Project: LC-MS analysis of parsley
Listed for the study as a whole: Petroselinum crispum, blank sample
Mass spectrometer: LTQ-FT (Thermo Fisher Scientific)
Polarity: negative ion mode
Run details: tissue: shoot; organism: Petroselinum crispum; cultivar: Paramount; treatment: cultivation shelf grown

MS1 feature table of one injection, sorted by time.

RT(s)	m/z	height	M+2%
2701	1223.301	3.8e4	-
2701	920.249	3.7e4	-
2701	993.197	3.5e4	-
2701	615.796	3.0e4	-
2701	881.290	2.9e4	99
2701	480.494	2.8e4	-
2701	481.781	2.4e4	-
2701	1005.456	2.3e4	-
2701	935.342	2.3e4	-
2701	516.235	2.2e4	-
2701	934.148	2.2e4	-
2703	1351.386	1.2e5	26
2703	1117.293	8.1e4	22
2703	750.211	7.8e4	-
2703	1293.343	7.7e4	28
2703	1103.386	6.8e4	-
2703	1120.627	6.3e4	-
2703	748.650	6.0e4	-
2703	747.096	6.0e4	-
2703	1124.128	5.7e4	-
2703	614.194	5.7e4	-
2703	187.861	4.8e4	-
2703	552.775	4.6e4	-
2703	483.075	4.3e4	-
2703	518.467	4.3e4	-
2703	1071.287	3.9e4	-
2703	940.309	3.8e4	-
2703	659.184	3.6e4	-
2703	469.144	3.4e4	-
2703	519.590	3.2e4	-
2703	1129.420	3.0e4	-
2703	502.526	2.9e4	-
2703	345.488	2.8e4	-
2703	1107.657	2.8e4	-
2703	450.507	2.8e4	-
2703	992.190	2.7e4	-
2703	889.328	2.5e4	-
2705	1129.330	6.8e4	-
2705	1409.429	4.0e4	-
2705	615.194	3.7e4	-
2705	881.280	3.3e4	70
2705	1019.364	3.2e4	-
2705	751.778	2.9e4	-
2705	963.237	2.7e4	-
2705	1282.346	2.7e4	-
2705	939.361	2.2e4	-
2705	909.362	2.2e4	-
2707	519.215	7.9e4	-
2707	517.721	7.5e4	-
2707	516.977	7.3e4	-
2707	562.076	6.6e4	-
2707	677.027	6.2e4	-
2707	690.961	4.9e4	-
2707	1381.887	3.7e4	-
2707	789.668	3.7e4	-
2707	520.718	3.3e4	-
2707	939.339	3.3e4	-
2707	671.969	2.9e4	-
2707	560.762	2.9e4	-
2707	757.211	2.6e4	-
2707	882.196	2.5e4	-
2707	931.254	2.5e4	-
2707	877.339	2.4e4	-
2707	517.157	2.3e4	-
2707	921.273	2.3e4	-
2707	939.185	2.2e4	-
2709	1165.293	7.3e4	-
2709	829.279	6.4e4	-
2709	875.320	3.8e4	-
2709	877.280	3.2e4	-
2709	552.766	3.1e4	-
2709	480.815	2.5e4	-
2709	480.174	2.4e4	-
2711	933.362	6.6e4	-
2711	937.394	5.7e4	-
2711	815.254	5.5e4	-
2711	745.149	4.1e4	-
2711	690.983	4.1e4	-
2711	552.790	3.9e4	-
2711	1107.247	2.7e4	-
2711	181.071	2.1e4	-
2713	621.147	8.6e4	-
2713	1075.371	7.8e4	-
2713	1097.301	7.5e4	-
2713	695.147	6.9e4	-
2713	509.224	4.9e4	-
2713	805.279	3.9e4	-
2713	973.393	3.0e4	-
2713	747.236	2.7e4	-
2716	431.156	7.6e4	-
2716	513.256	4.3e4	-
2716	1075.334	3.7e4	-
2716	849.341	3.6e4	-
2716	959.340	3.2e4	-
2716	915.351	2.4e4	-
2718	549.256	4.7e4	-
2718	767.298	4.6e4	-
2718	1095.432	3.1e4	-
2718	725.158	2.7e4	-
2718	1017.290	2.6e4	-
